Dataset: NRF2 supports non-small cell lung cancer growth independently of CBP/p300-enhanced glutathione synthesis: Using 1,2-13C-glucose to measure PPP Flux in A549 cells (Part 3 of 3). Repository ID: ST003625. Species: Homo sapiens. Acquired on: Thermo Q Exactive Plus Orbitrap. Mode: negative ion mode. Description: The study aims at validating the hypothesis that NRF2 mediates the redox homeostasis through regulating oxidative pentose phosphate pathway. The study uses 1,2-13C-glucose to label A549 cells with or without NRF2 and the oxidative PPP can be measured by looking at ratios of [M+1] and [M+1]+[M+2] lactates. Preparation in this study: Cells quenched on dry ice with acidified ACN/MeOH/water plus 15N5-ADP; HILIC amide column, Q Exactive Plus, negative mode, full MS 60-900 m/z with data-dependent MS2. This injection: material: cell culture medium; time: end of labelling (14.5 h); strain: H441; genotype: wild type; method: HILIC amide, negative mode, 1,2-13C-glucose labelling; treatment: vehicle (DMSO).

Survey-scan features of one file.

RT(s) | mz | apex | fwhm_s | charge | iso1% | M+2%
234 | 380.159 | 1.6e5 | 2 | - | - | -
234 | 241.050 | 1.2e5 | 4 | - | - | -
234 | 270.889 | 8.7e4 | 14 | - | - | -
234 | 106.040 | 3.5e5 | 1 | - | - | -
234 | 116.933 | 2.0e5 | 2 | - | - | -
234 | 208.534 | 8.2e4 | 5 | - | - | -
234 | 169.877 | 2.3e5 | 25 | - | - | -
234 | 170.042 | 1.5e5 | 4 | - | - | -
235 | 127.000 | 1.0e6 | 2 | - | - | -
235 | 435.084 | 3.0e5 | 5 | 1 | 26 | -
235 | 130.991 | 1.2e5 | 6 | - | - | -
235 | 95.980 | 8.5e4 | 1 | - | - | -
235 | 448.087 | 5.6e5 | 7 | 1 | 24 | -
235 | 217.038 | 1.8e5 | 5 | - | - | -
235 | 125.899 | 1.7e5 | 3 | - | - | -
235 | 179.047 | 1.3e5 | 9 | - | - | -
235 | 135.055 | 1.2e5 | 9 | - | - | -
235 | 186.037 | 1.1e5 | 1 | - | - | -
235 | 119.946 | 8.3e4 | 9 | - | - | -
236 | 141.011 | 9.2e4 | 1 | - | - | -
236 | 116.933 | 2.5e5 | 3 | - | - | -
236 | 116.923 | 1.1e5 | 2 | - | - | -
236 | 234.976 | 1.1e5 | 16 | - | - | -
236 | 201.042 | 2.0e5 | 7 | - | - | -
236 | 184.937 | 9.0e4 | 12 | - | - | -
237 | 116.886 | 1.3e5 | 4 | - | - | -
237 | 248.846 | 1.2e5 | 5 | - | - | -
237 | 248.985 | 1.7e5 | 16 | - | - | -
237 | 181.009 | 8.0e4 | 10 | - | - | -
237 | 106.040 | 8.0e5 | 1 | - | - | -
237 | 109.039 | 1.7e5 | 1 | - | - | -
237 | 125.899 | 1.5e5 | 2 | - | - | -
238 | 138.970 | 3.2e5 | 2 | - | - | -
238 | 356.058 | 5.3e5 | 8 | 2 | 27 | -
238 | 209.040 | 3.7e5 | 11 | - | - | -
238 | 141.070 | 1.3e5 | 3 | - | - | -
238 | 449.063 | 8.6e4 | 4 | - | - | -
238 | 174.933 | 1.2e5 | 30 | - | - | -
238 | 106.040 | 4.0e5 | 1 | - | - | -
238 | 333.562 | 1.1e5 | 3 | - | - | -
239 | 420.092 | 3.6e5 | 9 | 1 | 21 | -
239 | 147.029 | 9.1e4 | 13 | - | - | -
239 | 288.909 | 8.7e4 | 5 | - | - | -
239 | 96.975 | 4.9e5 | 17 | - | - | -
239 | 248.846 | 1.3e5 | 6 | - | - | -
239 | 116.886 | 1.3e5 | 4 | - | - | -
240 | 355.557 | 1.3e6 | 8 | - | - | -
240 | 98.971 | 2.0e5 | 11 | - | - | -
240 | 366.548 | 9.8e4 | 7 | - | - | -
240 | 125.899 | 1.7e5 | 3 | - | - | -
240 | 130.050 | 1.3e5 | 12 | - | - | -
240 | 209.542 | 1.2e5 | 6 | - | - | -
240 | 327.063 | 5.5e5 | 7 | 1 | 20 | -
240 | 365.390 | 9.3e4 | 9 | 3 | 62 | -
240 | 187.045 | 8.7e4 | 3 | - | - | -
241 | 127.000 | 8.8e5 | 2 | - | - | -
241 | 174.954 | 4.6e5 | 40 | - | - | -
241 | 118.926 | 4.3e5 | 1 | - | - | -
241 | 123.901 | 3.9e5 | 15 | - | - | -
241 | 116.933 | 2.3e5 | 4 | - | - | -
241 | 140.962 | 1.2e5 | 4 | - | - | -
241 | 365.055 | 1.2e5 | 6 | - | - | -
241 | 94.979 | 6.9e5 | 113 | - | - | -
241 | 116.971 | 8.1e4 | 2 | - | - | -
242 | 381.009 | 3.1e5 | 10 | - | - | -
242 | 60.019 | 2.1e5 | 1 | - | - | -
242 | 233.924 | 1.2e5 | 10 | - | - | -
242 | 198.990 | 1.1e5 | 21 | - | - | -
242 | 273.891 | 9.1e4 | 9 | - | - | -
242 | 118.926 | 4.9e5 | 4 | - | - | -
242 | 350.860 | 2.3e5 | 28 | - | - | -
242 | 125.899 | 1.3e5 | 2 | - | - | -
242 | 232.979 | 9.0e5 | 44 | - | - | -
242 | 106.040 | 8.2e5 | 1 | - | - | -
242 | 127.000 | 8.1e5 | 3 | - | - | -
242 | 109.040 | 1.8e5 | 1 | - | - | -
242 | 463.012 | 1.5e5 | 10 | - | - | -
242 | 274.880 | 1.4e5 | 29 | - | - | -
242 | 116.970 | 1.2e5 | 4 | - | - | -
242 | 116.923 | 1.1e5 | 4 | - | - | -
242 | 96.968 | 1.0e5 | 7 | - | - | -
242 | 456.995 | 1.1e5 | 10 | - | - | -
243 | 132.922 | 4.5e5 | 46 | - | - | -
243 | 143.914 | 1.4e5 | 6 | - | - | -
243 | 155.946 | 1.0e5 | 20 | - | - | -
243 | 61.019 | 1.6e5 | 1 | - | - | -
243 | 234.921 | 9.7e4 | 15 | - | - | -
243 | 60.001 | 1.2e5 | 2 | - | - | -
244 | 116.930 | 1.8e5 | 1 | - | - | -
244 | 146.045 | 5.8e5 | 3 | - | - | -
244 | 60.019 | 1.7e5 | 1 | - | - | -
244 | 60.031 | 1.4e5 | 3 | - | - | -
244 | 62.003 | 1.1e5 | 5 | - | - | -
244 | 102.055 | 8.1e4 | 4 | - | - | -
244 | 125.899 | 1.2e5 | 1 | - | - | -
244 | 141.070 | 1.1e5 | 5 | - | - | -
245 | 74.023 | 1.3e5 | 5 | - | - | -
245 | 277.713 | 8.1e4 | 4 | 3 | 49 | -
245 | 72.992 | 2.2e5 | 33 | - | - | -
245 | 248.986 | 1.5e5 | 10 | - | - | -
245 | 217.011 | 1.4e5 | 8 | - | - | -
245 | 249.100 | 1.1e5 | 5 | - | - | -
245 | 196.994 | 1.3e6 | 43 | - | - | -
245 | 342.567 | 3.8e5 | 7 | 2 | 43 | -
245 | 151.062 | 3.5e5 | 7 | - | - | -
245 | 257.015 | 1.6e5 | 42 | - | - | -
245 | 127.000 | 8.3e5 | 3 | - | - | -
245 | 142.974 | 3.4e5 | 3 | - | - | -
245 | 314.980 | 3.1e5 | 4 | - | - | -
245 | 238.994 | 1.2e5 | 4 | - | - | -
245 | 233.978 | 1.1e5 | 25 | - | - | -
245 | 248.847 | 1.1e5 | 5 | - | - | -
246 | 162.939 | 2.7e5 | 3 | - | - | -
246 | 118.050 | 2.1e5 | 6 | - | - | -
246 | 371.570 | 1.1e5 | 3 | 2 | 49 | -
246 | 125.899 | 1.6e5 | 3 | - | - | -
246 | 140.961 | 1.1e5 | 2 | - | - | -
246 | 193.035 | 8.0e4 | 9 | - | - | -
246 | 197.993 | 1.5e5 | 25 | - | - | -
246 | 270.935 | 9.0e4 | 5 | - | - | -
247 | 424.091 | 9.1e4 | 6 | - | - | -
247 | 116.933 | 2.3e5 | 3 | - | - | -
247 | 249.100 | 1.1e5 | 5 | - | - | -
247 | 62.003 | 1.1e5 | 2 | - | - | -
248 | 145.061 | 1.0e6 | 5 | 1 | 7 | -
248 | 127.000 | 7.2e5 | 2 | - | - | -
248 | 396.983 | 1.3e5 | 7 | - | - | -
248 | 320.997 | 9.4e4 | 6 | - | - | -
248 | 127.050 | 9.5e4 | 6 | - | - | -
248 | 478.986 | 9.2e4 | 3 | - | - | -
248 | 116.929 | 2.3e5 | 3 | - | - | -
248 | 423.589 | 1.7e5 | 6 | - | - | -
248 | 315.929 | 9.5e4 | 2 | - | - | -
249 | 114.935 | 6.9e5 | 3 | - | - | -
249 | 116.933 | 2.9e5 | 2 | - | - | -
249 | 125.899 | 1.6e5 | 2 | - | - | -
249 | 174.961 | 1.2e5 | 19 | - | - | -
249 | 116.923 | 1.1e5 | 4 | - | - | -
249 | 116.887 | 8.4e4 | 2 | - | - | -
249 | 409.591 | 1.3e5 | 5 | 2 | 54 | -
249 | 141.070 | 1.1e5 | 5 | - | - | -
249 | 116.933 | 2.5e5 | 2 | - | - | -
249 | 227.064 | 1.3e5 | 5 | - | - | -
249 | 116.968 | 1.1e5 | 5 | - | - | -
250 | 237.030 | 3.6e5 | 8 | - | - | -
250 | 367.040 | 1.6e5 | 7 | 2 | 50 | -
250 | 125.042 | 3.5e5 | 27 | - | - | -
250 | 237.699 | 8.2e4 | 5 | - | - | -
250 | 106.040 | 8.9e5 | 2 | - | - | -
251 | 248.986 | 1.3e5 | 2 | - | - | -
251 | 178.983 | 8.7e4 | 23 | - | - | -
251 | 107.035 | 8.5e4 | 2 | - | - | -
251 | 237.364 | 2.0e5 | 7 | - | - | -
251 | 61.019 | 1.3e5 | 1 | - | - | -
251 | 248.846 | 9.7e4 | 3 | - | - | -
251 | 356.049 | 1.4e6 | 9 | 2 | 50 | -
252 | 132.056 | 8.4e4 | 2 | - | - | -
252 | 116.923 | 8.3e4 | 2 | - | - | -
252 | 116.933 | 2.4e5 | 3 | - | - | -
252 | 127.000 | 7.1e5 | 6 | - | - | -
252 | 227.004 | 1.6e5 | 26 | - | - | -
252 | 125.899 | 1.5e5 | 3 | - | - | -
252 | 463.012 | 1.3e5 | 6 | - | - | -
252 | 456.996 | 1.1e5 | 7 | - | - | -
252 | 179.055 | 1.0e6 | 3 | - | - | -
252 | 313.931 | 3.8e5 | 10 | - | - | -
252 | 215.032 | 3.1e5 | 2 | - | - | -
252 | 60.031 | 1.3e5 | 3 | - | - | -
252 | 116.968 | 1.1e5 | 3 | - | - | -
252 | 249.100 | 1.0e5 | 4 | - | - | -
252 | 217.029 | 9.4e4 | 3 | - | - | -
253 | 239.077 | 1.3e6 | 2 | 1 | 9 | -
253 | 357.052 | 1.8e5 | 5 | - | - | -
253 | 278.981 | 1.6e5 | 2 | - | - | -
253 | 242.052 | 1.1e5 | 2 | - | - | -
253 | 141.070 | 9.9e4 | 3 | - | - | -
253 | 125.899 | 1.6e5 | 2 | - | - | -
253 | 222.062 | 1.1e5 | 2 | - | - | -
253 | 62.003 | 1.1e5 | 3 | - | - | -
253 | 104.034 | 1.1e5 | 6 | - | - | -
253 | 130.991 | 9.7e4 | 7 | - | - | -
253 | 161.893 | 2.0e5 | 6 | - | - | -
253 | 355.978 | 8.8e4 | 7 | - | - | -
253 | 133.922 | 8.4e4 | 18 | - | - | -
254 | 96.959 | 1.1e6 | 1 | - | - | -
254 | 284.056 | 9.1e5 | 4 | - | - | -
254 | 123.901 | 4.4e5 | 8 | - | - | -
254 | 159.893 | 3.8e5 | 5 | - | - | -
254 | 164.895 | 2.3e5 | 5 | - | - | -
254 | 248.846 | 1.2e5 | 4 | - | - | -
254 | 224.877 | 1.1e5 | 9 | - | - | -
254 | 222.366 | 1.0e5 | 8 | - | - | -
254 | 290.894 | 8.1e4 | 8 | - | - | -
254 | 114.935 | 5.7e5 | 10 | - | - | -
254 | 162.892 | 5.2e5 | 5 | - | - | -
254 | 132.922 | 4.8e5 | 11 | - | - | -
254 | 99.924 | 1.9e5 | 8 | - | - | -
254 | 348.042 | 1.3e5 | 2 | - | - | -
254 | 311.296 | 1.0e5 | 4 | - | - | -
254 | 363.554 | 9.1e4 | 5 | - | - | -
